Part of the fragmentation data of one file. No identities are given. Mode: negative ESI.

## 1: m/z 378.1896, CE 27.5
{61.9870, 100} {378.1877, 5}

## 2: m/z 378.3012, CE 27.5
{116.0706, 100} {117.0740, 3} {378.3011, 65}

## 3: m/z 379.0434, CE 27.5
{59.0125, 10} {121.0283, 42} {161.0209, 10} {205.0108, 5} {209.0446, 7} {265.0478, 59} {309.0736, 45} {353.0640, 95} {354.0672, 9} {379.0433, 100}

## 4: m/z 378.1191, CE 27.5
{59.0125, 100} {147.0441, 10}

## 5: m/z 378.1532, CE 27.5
{61.9870, 100} {71.0126, 5} {101.9797, 6} {220.1464, 37} {221.1541, 55} {236.1051, 45} {275.1650, 5} {293.1760, 11} {360.1443, 6} {378.1534, 52}

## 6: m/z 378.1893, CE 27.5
{61.9870, 100} {378.1890, 3}

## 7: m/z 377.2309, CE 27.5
{59.0125, 31} {183.1381, 5} {195.1385, 18} {277.2170, 14} {295.2279, 100} {296.2314, 9} {377.2306, 24}

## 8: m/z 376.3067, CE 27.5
{59.0125, 100}

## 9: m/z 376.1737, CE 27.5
{61.9870, 100} {376.1738, 5}

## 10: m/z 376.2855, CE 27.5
{116.0705, 100} {376.2852, 58}

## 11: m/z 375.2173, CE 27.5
{57.0332, 4} {125.0597, 5} {137.0961, 23} {163.1119, 8} {179.1071, 3} {181.1224, 2} {291.1595, 3} {313.2176, 3} {331.2278, 2} {375.2173, 100}

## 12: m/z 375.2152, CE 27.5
{59.0125, 17} {125.0959, 4} {185.1174, 12} {293.2122, 100} {294.2159, 9} {315.1940, 29} {316.1975, 4} {375.2154, 4}

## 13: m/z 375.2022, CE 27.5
{59.0125, 100}

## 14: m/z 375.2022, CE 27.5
{59.0125, 47} {71.0125, 26} {85.0282, 6} {89.0232, 21} {101.0232, 17} {113.0232, 8} {119.0337, 7} {195.1380, 9} {213.1490, 4} {375.2022, 100}

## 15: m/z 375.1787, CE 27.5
{59.0125, 6} {71.0126, 12} {192.1148, 8} {220.1463, 40} {221.1541, 100} {222.1578, 8} {236.1050, 97} {237.1089, 8} {293.1760, 41} {375.1785, 8}

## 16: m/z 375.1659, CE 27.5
{57.0332, 13} {59.0125, 26} {71.0125, 21} {85.0282, 100} {101.0232, 16} {113.0232, 8} {129.0183, 8} {147.0289, 12} {191.0189, 33} {375.1662, 53}

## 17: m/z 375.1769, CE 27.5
{59.0125, 100} {61.9870, 92} {71.0123, 5} {87.0075, 4} {161.0445, 6} {179.0560, 9} {217.0020, 5}

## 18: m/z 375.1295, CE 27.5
{57.0332, 12} {59.0125, 20} {71.0125, 13} {85.0282, 100} {89.0232, 8} {101.0231, 6} {111.0075, 5} {129.0182, 11} {147.0288, 11} {191.0190, 33}

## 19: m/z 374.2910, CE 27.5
{59.0125, 100} {232.1091, 4}

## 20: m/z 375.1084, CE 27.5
{85.0283, 5} {133.0285, 34} {134.0365, 12} {135.0441, 100} {137.0234, 6} {177.0185, 30} {178.0263, 19} {179.0341, 92} {180.0374, 5} {233.0452, 6}

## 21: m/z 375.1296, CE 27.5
{57.0332, 13} {59.0125, 20} {71.0125, 18} {73.0282, 6} {83.0125, 8} {85.0282, 100} {101.0231, 15} {129.0182, 10} {147.0288, 11} {191.0188, 32}

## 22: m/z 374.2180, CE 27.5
{59.0125, 100} {61.9869, 37} {89.0861, 12} {201.9606, 14} {217.0024, 46} {361.3849, 15}

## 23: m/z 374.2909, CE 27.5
{59.0125, 100}

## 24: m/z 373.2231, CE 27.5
{59.0125, 41} {71.0125, 100} {73.0282, 30} {83.0126, 12} {85.0282, 45} {89.0232, 16} {99.0076, 13} {101.0232, 65} {113.0233, 43} {161.0447, 33}

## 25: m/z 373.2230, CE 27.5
{59.0125, 43} {71.0125, 100} {73.0282, 29} {83.0126, 13} {85.0282, 43} {89.0231, 17} {99.0076, 13} {101.0232, 66} {113.0233, 41} {161.0445, 35}

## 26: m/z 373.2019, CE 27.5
{124.0153, 3} {135.0808, 9} {137.0234, 87} {151.0391, 4} {165.0183, 4} {179.0342, 6} {276.1364, 9} {304.1314, 12} {345.2073, 8} {373.2018, 100}

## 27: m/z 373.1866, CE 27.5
{59.0125, 100} {71.0125, 9} {73.0282, 3} {85.0283, 4} {89.0231, 4} {101.0232, 4} {113.0232, 3} {331.1750, 3}

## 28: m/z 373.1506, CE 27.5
{59.0125, 34} {71.0125, 22} {87.0074, 22} {115.0026, 64} {157.0134, 13} {175.0241, 100} {285.2071, 12} {293.1389, 9} {311.0564, 17} {325.2383, 11}

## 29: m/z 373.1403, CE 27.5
{108.0443, 8} {122.0600, 31} {132.0444, 65} {152.0707, 78} {176.0343, 9} {273.1244, 7} {297.1242, 30} {341.1139, 100} {342.1169, 12} {373.1407, 15}

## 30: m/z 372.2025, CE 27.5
{61.9869, 68} {70.0208, 50} {70.0249, 100} {121.9029, 28} {180.7869, 27} {214.0311, 32} {258.2804, 29}

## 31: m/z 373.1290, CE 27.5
{146.0363, 39} {151.0391, 24} {161.0598, 17} {162.0313, 39} {164.0470, 24} {179.0343, 54} {179.0704, 100} {180.0419, 71} {194.0577, 20} {195.0654, 48}

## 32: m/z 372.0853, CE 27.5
{59.0123, 100} {104.1498, 57} {130.2790, 67} {150.1329, 53} {176.6236, 54} {286.9850, 60}

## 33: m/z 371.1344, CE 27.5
{59.0125, 100} {91.0177, 6} {135.0078, 6} {166.0265, 6} {167.0340, 22}

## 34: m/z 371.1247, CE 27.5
{59.0125, 10} {94.0650, 6} {107.0364, 8} {122.0600, 43} {152.0707, 63} {162.0551, 49} {206.0452, 18} {327.1345, 5} {343.1294, 9} {371.1245, 100}

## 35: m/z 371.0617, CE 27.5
{57.0332, 7} {59.0125, 7} {71.0125, 6} {85.0282, 64} {89.0232, 5} {129.0181, 5} {133.0131, 5} {147.0292, 5} {191.0189, 23} {209.0296, 100}

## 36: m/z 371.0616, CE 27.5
{57.0332, 8} {59.0124, 8} {71.0126, 9} {85.0282, 68} {89.0232, 4} {129.0185, 5} {133.0130, 5} {147.0288, 4} {191.0190, 22} {209.0295, 100}

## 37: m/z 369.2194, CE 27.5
{78.9577, 100} {96.9684, 33} {369.2195, 12}

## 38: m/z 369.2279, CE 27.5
{59.0125, 77} {97.0283, 19} {137.0961, 8} {171.1017, 24} {211.1328, 15} {291.1965, 48} {309.2068, 100} {310.2106, 13} {327.2168, 12} {369.2291, 28}

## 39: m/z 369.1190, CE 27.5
{55.0176, 4} {57.0332, 17} {71.0126, 7} {83.0127, 8} {85.0282, 100} {101.0232, 4} {111.0077, 25} {129.0183, 36} {205.0347, 17} {223.0454, 5}

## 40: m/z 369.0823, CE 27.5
{57.0332, 17} {71.0125, 10} {83.0126, 10} {85.0282, 100} {101.0232, 10} {111.0075, 45} {119.0488, 9} {129.0180, 38} {205.0346, 33} {223.0453, 90}

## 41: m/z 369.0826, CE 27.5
{71.0125, 16} {75.0075, 16} {83.0126, 16} {85.0282, 100} {119.0491, 25} {129.0184, 20} {163.0392, 32} {173.0085, 20} {191.0191, 63} {223.0455, 48}

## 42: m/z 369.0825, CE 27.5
{57.0332, 16} {83.0126, 8} {85.0282, 89} {101.0232, 7} {111.0076, 35} {119.0490, 7} {129.0182, 28} {163.0392, 7} {205.0345, 35} {223.0453, 100}

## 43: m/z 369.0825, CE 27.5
{57.0332, 18} {71.0125, 7} {83.0125, 11} {85.0282, 100} {111.0076, 31} {119.0491, 15} {129.0182, 38} {163.0391, 17} {205.0345, 21} {223.0453, 39}

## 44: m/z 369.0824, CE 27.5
{57.0332, 24} {71.0125, 10} {83.0125, 11} {85.0282, 100} {101.0232, 9} {111.0076, 43} {119.0490, 8} {129.0183, 29} {205.0347, 33} {223.0453, 85}

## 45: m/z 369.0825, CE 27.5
{57.0332, 25} {71.0125, 9} {83.0126, 11} {85.0282, 100} {111.0077, 31} {119.0491, 13} {129.0183, 30} {163.0392, 9} {205.0347, 20} {223.0453, 31}

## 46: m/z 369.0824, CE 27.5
{59.0124, 22} {71.0125, 38} {85.0282, 100} {111.0076, 14} {119.0490, 43} {129.0184, 18} {145.0285, 17} {163.0391, 65} {191.0188, 55} {223.0447, 49}

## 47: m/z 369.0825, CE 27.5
{59.0125, 28} {71.0125, 40} {83.0126, 32} {85.0282, 100} {119.0492, 62} {129.0182, 42} {163.0391, 76} {173.0085, 38} {191.0189, 44} {223.0454, 35}

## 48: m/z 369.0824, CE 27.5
{57.0332, 20} {71.0125, 9} {83.0126, 10} {85.0282, 100} {111.0076, 34} {119.0490, 9} {129.0183, 34} {165.0409, 28} {205.0347, 34} {223.0453, 81}

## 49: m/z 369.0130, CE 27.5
{59.0126, 24} {80.9638, 10} {82.9596, 27} {96.9589, 60} {98.9546, 100} {98.9629, 16} {106.0286, 21} {107.0320, 20} {165.0410, 20} {187.9813, 11}

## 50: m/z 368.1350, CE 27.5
{59.0125, 5} {85.0283, 5} {119.0492, 100} {120.0526, 5} {188.0708, 5} {223.0453, 3} {368.1351, 6}

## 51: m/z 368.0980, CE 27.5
{59.0125, 67} {71.0126, 25} {73.0282, 44} {83.0124, 8} {101.0231, 21} {109.0281, 8} {113.0233, 8} {118.0288, 29} {146.0238, 100} {164.0345, 9}

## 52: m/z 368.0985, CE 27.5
{59.0125, 55} {71.0125, 27} {73.0282, 41} {83.0125, 10} {101.0233, 25} {109.0281, 7} {118.0288, 34} {146.0238, 100} {163.0262, 7} {164.0339, 7}

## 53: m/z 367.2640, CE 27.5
{133.0648, 10} {149.0962, 84} {150.1001, 5} {205.1590, 48} {206.1628, 4} {295.1693, 3} {367.2639, 100}

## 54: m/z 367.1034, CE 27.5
{59.0124, 8} {67.0176, 5} {85.0282, 10} {87.0074, 9} {93.0333, 30} {111.0441, 5} {134.0363, 18} {173.0446, 15} {191.0554, 100} {193.0499, 12}

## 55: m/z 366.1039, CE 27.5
{59.0124, 4} {61.9870, 100}

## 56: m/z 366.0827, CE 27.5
{116.0494, 4} {160.0394, 100} {161.0429, 5} {204.0295, 4} {366.0826, 19}

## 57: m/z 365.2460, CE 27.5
{59.0124, 85} {70.0862, 100} {113.0914, 24} {120.8873, 23} {131.1142, 24}

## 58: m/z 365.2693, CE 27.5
{59.0125, 5} {85.0644, 3} {91.0950, 1} {96.9587, 2} {199.1333, 1} {279.1965, 16} {280.2001, 1} {283.2641, 2} {347.2580, 6} {365.2692, 100}

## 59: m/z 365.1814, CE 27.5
{59.0125, 41} {71.0125, 23} {85.0282, 22} {89.0231, 18} {101.0232, 17} {113.0233, 7} {129.0184, 8} {157.1224, 20} {203.1282, 55} {365.1812, 100}

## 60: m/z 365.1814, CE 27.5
{59.0125, 21} {71.0125, 11} {85.0282, 4} {89.0231, 12} {101.0232, 9} {113.0234, 4} {119.0338, 4} {157.1224, 11} {203.1282, 34} {365.1812, 100}

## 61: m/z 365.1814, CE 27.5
{59.0125, 100} {69.2296, 6}

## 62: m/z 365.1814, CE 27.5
{59.0125, 21} {71.0125, 11} {85.0282, 4} {89.0231, 12} {101.0232, 9} {113.0234, 4} {119.0338, 4} {157.1224, 11} {203.1282, 34} {365.1812, 100}

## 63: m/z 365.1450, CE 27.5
{57.0332, 17} {59.0125, 31} {71.0125, 12} {83.0126, 7} {85.0282, 100} {101.0232, 12} {111.0077, 30} {129.0183, 47} {159.1013, 15} {205.0344, 29}

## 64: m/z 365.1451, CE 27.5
{57.0332, 6} {59.0125, 100} {71.0124, 9} {85.0282, 39} {111.0076, 10} {129.0182, 20} {129.0548, 8} {159.1017, 5} {205.0349, 14} {273.0977, 7}

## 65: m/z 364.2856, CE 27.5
{58.0284, 4} {59.0125, 3} {84.0442, 11} {100.0755, 11} {102.0548, 71} {364.2856, 100}

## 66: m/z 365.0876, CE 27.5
{59.0124, 4} {158.0364, 14} {159.0442, 6} {202.0265, 100} {203.0314, 8} {213.0548, 3} {365.0874, 51}

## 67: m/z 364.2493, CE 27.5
{59.0124, 8} {72.0441, 6} {74.0235, 100} {104.0342, 26} {290.2488, 6} {302.2485, 16} {316.2284, 17} {334.2386, 57} {335.2423, 5} {364.2494, 71}

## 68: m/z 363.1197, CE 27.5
{59.0125, 9} {82.0285, 43} {85.0282, 8} {136.0393, 30} {164.0344, 46} {194.0452, 25} {196.0608, 28} {287.1036, 100} {288.1062, 8} {331.0933, 37}

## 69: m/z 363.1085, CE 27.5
{108.0206, 20} {121.0284, 11} {123.0440, 14} {149.0235, 38} {150.0314, 76} {152.0106, 37} {165.0549, 100} {167.0341, 87} {195.0654, 49} {315.0873, 36}

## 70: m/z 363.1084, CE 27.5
{108.0204, 17} {122.0362, 11} {123.0442, 16} {149.0232, 20} {150.0312, 84} {152.0105, 46} {165.0547, 100} {167.0340, 74} {180.0415, 7} {195.0655, 46}

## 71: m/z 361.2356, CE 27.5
{59.0125, 20} {71.0689, 3} {279.2327, 100} {280.2364, 7} {361.2357, 18}

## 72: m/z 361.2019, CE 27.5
{57.0332, 4} {111.0440, 5} {121.0649, 2} {123.0804, 28} {149.0962, 10} {165.0914, 2} {291.1599, 2} {299.2015, 3} {317.2100, 2} {361.2018, 100}

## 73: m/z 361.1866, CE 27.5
{59.0125, 58} {71.0125, 32} {85.0282, 8} {89.0231, 28} {101.0232, 21} {113.0232, 11} {119.0339, 10} {181.1226, 11} {319.2121, 12} {361.1866, 100}

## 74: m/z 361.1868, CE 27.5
{59.0125, 43} {71.0125, 30} {85.0283, 8} {89.0232, 16} {101.0232, 16} {113.0232, 7} {121.0284, 9} {165.0548, 10} {199.1330, 9} {361.1898, 100}

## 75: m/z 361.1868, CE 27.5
{59.0125, 15} {71.0125, 16} {85.0282, 6} {101.0233, 6} {199.1333, 15} {253.1443, 7} {301.2011, 3} {318.0805, 5} {319.2122, 7} {361.1865, 100}

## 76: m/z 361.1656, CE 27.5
{93.0334, 4} {109.0284, 9} {121.0284, 32} {122.0364, 19} {147.0441, 10} {161.0598, 5} {165.0548, 36} {179.0706, 13} {346.1416, 12} {361.1653, 100}

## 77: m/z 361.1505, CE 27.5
{59.0125, 10} {71.0126, 4} {137.0963, 10} {155.1068, 96} {156.1100, 4} {199.0969, 100} {200.1004, 7} {301.2028, 5} {319.2127, 11}

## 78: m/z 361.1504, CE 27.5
{59.0125, 5} {71.0124, 3} {73.0281, 3} {137.0963, 8} {138.0551, 5} {155.1069, 100} {156.1103, 4} {199.0969, 64} {200.1004, 4} {361.1492, 24}

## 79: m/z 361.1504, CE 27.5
{59.0124, 6} {73.0282, 4} {85.0284, 5} {137.0962, 7} {155.1068, 100} {156.1100, 5} {162.0552, 4} {199.0969, 67} {200.1005, 4} {361.1496, 31}

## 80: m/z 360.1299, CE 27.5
{59.0125, 5} {123.0313, 6} {138.0550, 100} {139.0585, 4} {155.1068, 31} {199.0969, 24}

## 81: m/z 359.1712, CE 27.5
{85.0282, 20} {197.1175, 18} {211.1334, 44} {213.1490, 33} {223.1337, 12} {241.1442, 100} {251.1286, 30} {259.1342, 11} {277.1446, 14} {359.1706, 16}

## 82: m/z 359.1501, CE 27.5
{160.0522, 14} {161.0599, 18} {172.0521, 78} {187.0757, 75} {190.0628, 31} {191.0706, 19} {205.0864, 35} {329.1394, 51} {341.1391, 100} {359.1504, 39}

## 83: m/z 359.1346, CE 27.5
{57.0332, 16} {59.0125, 11} {85.0282, 100} {129.0181, 8} {147.0290, 13} {171.1020, 7} {191.0190, 28} {201.1123, 6} {239.1280, 5} {313.2384, 15}

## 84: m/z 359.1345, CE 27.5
{140.0106, 4} {153.0911, 100} {154.0947, 4} {197.0812, 50} {359.1349, 8}

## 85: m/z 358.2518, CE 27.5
{51.9763, 77} {58.9805, 87} {59.0127, 100} {67.9120, 75} {138.1198, 86} {242.9003, 88} {300.9761, 82}

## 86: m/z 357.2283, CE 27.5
{59.0125, 8} {83.0125, 7} {95.0489, 8} {171.1018, 23} {193.1229, 15} {225.1490, 22} {243.1597, 10} {251.1642, 8} {269.1754, 19} {357.2279, 100}

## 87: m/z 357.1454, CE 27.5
{104.0495, 9} {121.0284, 83} {132.0445, 52} {136.0757, 100} {148.0396, 9} {176.0345, 9} {208.0609, 8} {281.1294, 20} {325.1191, 60} {357.1448, 26}

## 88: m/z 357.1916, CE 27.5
{59.0125, 100} {71.0125, 7} {85.0283, 4}

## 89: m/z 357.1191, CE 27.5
{57.0332, 14} {59.0125, 7} {71.0126, 4} {84.0204, 4} {85.0282, 100} {111.0078, 4} {129.0182, 9} {147.0288, 12} {191.0189, 26} {239.1285, 3}

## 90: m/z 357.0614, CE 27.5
{121.0284, 100} {122.0316, 4} {181.0649, 7} {225.0550, 6} {313.0716, 7} {357.0612, 30}

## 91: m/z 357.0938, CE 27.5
{59.0125, 12} {61.9870, 100} {133.0287, 9} {161.0450, 7} {285.0399, 6} {297.0408, 12} {298.0475, 7} {299.0558, 8} {311.0580, 4} {339.0504, 7}

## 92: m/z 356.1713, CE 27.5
{59.0125, 22} {61.9870, 100} {71.0124, 8} {73.0057, 7} {121.0285, 28} {151.0387, 11} {187.8746, 7} {265.1723, 10} {294.8829, 8} {322.1570, 8}

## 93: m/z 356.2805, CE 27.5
{74.0234, 100} {266.2485, 13} {268.2643, 6} {294.2432, 22} {294.2752, 3} {312.2541, 65} {313.2569, 7} {356.2800, 32}

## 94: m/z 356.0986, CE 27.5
{59.0125, 4} {106.0650, 100} {108.0808, 5} {150.0551, 54} {164.0708, 9} {192.0660, 7} {194.0450, 25} {236.0558, 4} {356.0995, 6}

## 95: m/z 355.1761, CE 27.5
{59.0125, 100} {71.0126, 7} {85.0282, 9} {101.0232, 5} {161.0444, 4} {313.1649, 4} {340.0938, 4}

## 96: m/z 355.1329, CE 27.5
{57.0333, 15} {59.0125, 20} {80.0492, 19} {85.0283, 90} {125.0961, 24} {191.0187, 22} {209.0296, 35} {250.1443, 100} {284.1319, 34} {328.1218, 31}

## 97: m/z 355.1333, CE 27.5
{80.0492, 19} {85.0282, 26} {125.0962, 18} {163.1120, 10} {206.1542, 10} {232.1337, 9} {250.1445, 100} {284.1324, 29} {294.1351, 11} {328.1222, 30}

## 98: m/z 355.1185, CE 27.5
{175.0392, 100} {176.0469, 45} {190.0628, 27} {204.0420, 18} {208.0372, 17} {217.0501, 14} {219.0656, 43} {222.0527, 28} {311.0925, 16} {355.1184, 86}

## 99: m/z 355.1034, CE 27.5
{59.0125, 100} {71.0126, 24} {73.0282, 10} {85.0283, 15} {99.0077, 5} {101.0232, 21} {113.0233, 10} {161.0447, 18} {269.1027, 30} {355.1031, 6}

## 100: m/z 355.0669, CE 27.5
{57.0332, 18} {59.0125, 10} {71.0125, 4} {84.0204, 4} {85.0282, 100} {119.0491, 5} {129.0184, 4} {147.0287, 6} {191.0190, 10} {209.0298, 14}

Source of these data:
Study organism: Passiflora edulis
Mass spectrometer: Q Exactive
Dataset: Reference metabolome of Passiflora edulis, several tissues, redundant spectra removed
